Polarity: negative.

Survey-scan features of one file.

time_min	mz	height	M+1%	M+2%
13.44	425.242	4.1e0	-	-
13.45	144.922	1.4e1	-	-
13.45	637.146	7.8e0	-	-
13.45	407.266	7.1e0	-	-
13.45	138.883	6.1e0	-	-
13.46	117.929	3.7e1	-	-
13.46	174.827	2.3e1	-	-
13.46	312.169	7.1e0	-	-
13.47	136.893	1.6e1	-	-
13.47	174.862	1.1e1	-	-
13.47	182.856	7.1e0	-	-
13.48	353.209	1.2e1	-	-
13.49	168.839	2.9e1	-	-
13.49	125.930	1.8e1	-	-
13.49	112.985	1.4e1	-	-
13.50	184.861	6.1e0	-	-
13.50	207.838	4.1e0	-	-
13.50	283.780	3.0e0	-	-
13.51	429.793	6.1e0	-	-
13.54	168.989	4.1e0	-	-
13.55	263.161	1.4e1	-	-
13.56	172.832	4.0e1	-	-
13.56	637.135	1.0e1	-	-
13.56	113.928	1.0e1	-	-
13.56	159.872	9.1e0	-	-
13.56	234.807	7.1e0	-	-
13.57	216.858	1.1e1	-	-
13.57	162.979	9.1e0	-	-
13.58	125.926	2.0e1	-	-
13.58	127.870	9.1e0	-	-
13.58	135.902	6.1e0	-	-
13.58	103.919	5.1e0	-	-
13.60	293.176	1.4e1	-	-
13.60	114.934	1.4e1	-	-
13.60	155.861	5.1e0	-	-
13.61	161.863	1.3e1	-	-
13.61	163.868	9.5e0	-	-
13.61	164.846	7.1e0	-	-
13.61	117.926	3.5e1	-	-
13.61	168.838	2.7e1	-	-
13.62	183.017	6.1e0	-	-
13.64	405.266	2.8e1	-	-
13.65	112.988	1.4e1	-	-
13.65	102.949	1.0e1	-	-
13.66	199.854	2.0e1	-	-
13.66	162.841	1.1e1	-	-
13.67	325.183	2.6e1	-	-
13.67	141.869	5.1e0	-	-
13.68	265.146	9.1e0	-	-
13.70	160.848	1.3e1	-	-
13.70	187.853	4.1e0	-	-
13.70	340.204	3.0e0	-	-
13.71	200.853	1.8e1	-	-
13.71	407.273	7.1e0	-	-
13.72	136.887	2.4e1	-	-
13.72	713.182	1.3e1	-	-
13.72	217.857	9.1e0	-	-
13.72	763.458	5.1e0	-	-
13.73	339.203	1.7e1	-	-
13.74	114.935	2.0e1	-	-
13.74	102.933	1.3e1	-	-
13.74	146.928	7.1e0	-	-
13.75	405.264	3.2e1	-	-
13.75	118.930	1.1e1	-	-
13.76	161.868	1.8e1	-	-
13.76	192.833	4.1e0	-	-
13.77	311.168	1.9e1	-	-
13.77	208.830	9.4e0	-	-
13.77	236.819	4.1e0	-	-
13.78	168.837	3.1e1	-	-
13.78	199.849	2.8e1	-	-
13.78	325.189	2.4e1	-	-
13.78	481.323	5.1e0	-	-
13.78	134.893	4.6e1	-	-
13.78	104.925	4.1e0	-	-
13.79	112.987	1.6e1	-	-
13.79	210.822	1.0e1	-	-
13.79	128.925	7.1e0	-	-
13.79	310.758	5.1e0	-	-
13.80	163.866	8.1e0	-	-
13.80	780.513	3.0e0	-	-
13.82	101.932	1.2e1	-	-
13.83	457.800	6.1e0	-	-
13.83	160.841	1.1e1	-	-
13.83	182.861	7.1e0	-	-
13.83	201.855	7.0e0	-	-
13.84	353.198	2.3e1	-	-
13.84	637.138	9.1e0	-	-
13.85	406.262	1.1e1	-	-
13.85	135.895	7.1e0	-	-
13.86	293.183	1.8e1	-	-
13.86	683.451	1.1e1	-	-
13.87	199.851	2.9e1	-	-
13.87	144.921	1.4e1	-	-
13.88	265.145	8.1e0	-	-
13.89	198.858	4.1e0	-	-
13.89	213.858	3.0e0	-	-
13.89	208.824	1.2e1	-	-
13.90	184.862	1.0e1	-	-
13.90	118.936	6.1e0	-	-
13.91	713.162	1.5e1	-	-
13.91	162.844	1.0e1	-	-
13.92	407.279	4.7e0	-	-
13.93	293.172	2.1e1	-	-
13.94	210.822	1.1e1	-	-
13.94	182.861	8.1e0	-	-
13.94	216.858	2.2e1	-	-
13.95	405.263	3.6e1	-	-
13.95	326.198	4.1e0	-	-
13.95	493.241	4.1e0	-	-
13.96	112.985	1.3e1	-	-
13.97	118.901	9.1e0	-	-
13.98	325.183	2.5e1	-	-
13.98	144.923	1.4e1	-	-
13.98	153.868	7.1e0	-	-
13.98	274.794	6.1e0	-	-
13.98	355.211	5.1e0	-	-
14.00	168.833	2.8e1	-	-
14.00	199.853	2.8e1	-	-
14.00	136.890	2.7e1	-	-
14.00	113.922	1.2e1	-	-
14.00	217.865	4.1e0	-	-
14.00	161.868	8.1e0	-	-
14.01	353.196	2.1e1	-	-
14.01	176.865	1.1e1	-	-
14.01	469.201	1.0e1	-	-
14.01	189.858	8.1e0	-	-
14.02	128.932	6.1e0	-	-
14.02	120.901	5.1e0	-	-
14.03	405.270	4.3e1	-	-
14.03	321.209	2.1e1	-	-
14.05	293.177	2.4e1	-	-
14.05	199.849	3.1e1	-	-
14.05	270.862	1.0e1	-	-
14.05	496.728	6.1e0	-	-
14.05	1002.251	4.1e0	-	-
14.06	137.009	2.8e1	-	-
14.06	159.875	9.1e0	-	-
14.07	125.926	1.7e1	-	-
14.07	102.935	1.2e1	-	-
14.08	113.927	1.2e1	-	-
14.08	429.276	7.1e0	-	-
14.09	168.838	3.0e1	-	-
14.09	114.935	1.8e1	-	-
14.09	197.809	1.6e1	-	-
14.09	637.143	1.1e1	-	-
14.09	311.175	1.0e1	-	-
14.09	481.323	6.6e0	-	-
14.09	218.832	4.1e0	-	-
14.09	770.539	3.0e0	-	-
14.10	486.286	2.2e1	-	-
14.10	326.191	7.1e0	-	-
14.11	405.264	3.9e1	-	-
14.11	683.484	9.1e0	-	-
14.11	153.875	4.7e0	-	-
14.11	855.421	4.6e0	-	-
14.12	174.826	1.7e1	-	-
14.12	184.855	7.1e0	-	-
14.13	125.868	7.1e0	-	-
14.14	265.143	7.1e0	-	-
14.15	197.806	1.3e1	-	-
14.15	197.854	9.9e0	-	-
14.15	199.806	9.2e0	-	-
14.15	183.856	5.1e0	-	-
14.16	216.849	1.8e1	-	-
14.16	234.818	1.2e1	-	-
14.16	136.890	2.3e1	-	-
14.16	713.163	1.4e1	-	-
14.16	180.862	1.2e1	-	-
14.17	195.808	1.1e1	-	-
14.18	199.849	3.4e1	-	-
14.18	311.168	1.1e1	-	-
14.18	162.842	9.1e0	-	-
14.18	104.925	5.1e0	-	-
14.22	118.928	1.7e1	-	-
14.22	102.938	9.4e0	-	-
14.22	135.899	7.1e0	-	-
14.22	447.258	4.9e0	-	-
14.24	136.895	3.0e1	-	-
14.24	102.932	1.2e1	-	-
14.24	790.502	3.0e0	-	-
14.25	353.203	1.6e1	-	-
14.26	144.920	2.3e1	-	-
14.26	184.861	8.3e0	-	-
14.27	197.805	1.2e1	-	-
14.27	178.861	1.1e1	-	-
14.27	101.930	1.5e1	-	-
14.27	161.863	1.4e1	-	-
14.27	714.187	8.1e0	-	-
14.29	405.260	3.1e1	-	-
14.29	144.926	1.6e1	-	-
14.29	159.875	1.1e1	-	-
14.29	201.849	7.1e0	-	-
14.31	265.143	5.1e0	-	-
14.31	168.986	4.1e0	-	-
14.32	112.983	1.8e1	-	-
14.32	184.865	1.4e1	-	-
14.32	183.014	1.0e1	-	-
14.33	125.927	2.4e1	-	-
14.33	713.173	2.0e1	-	-
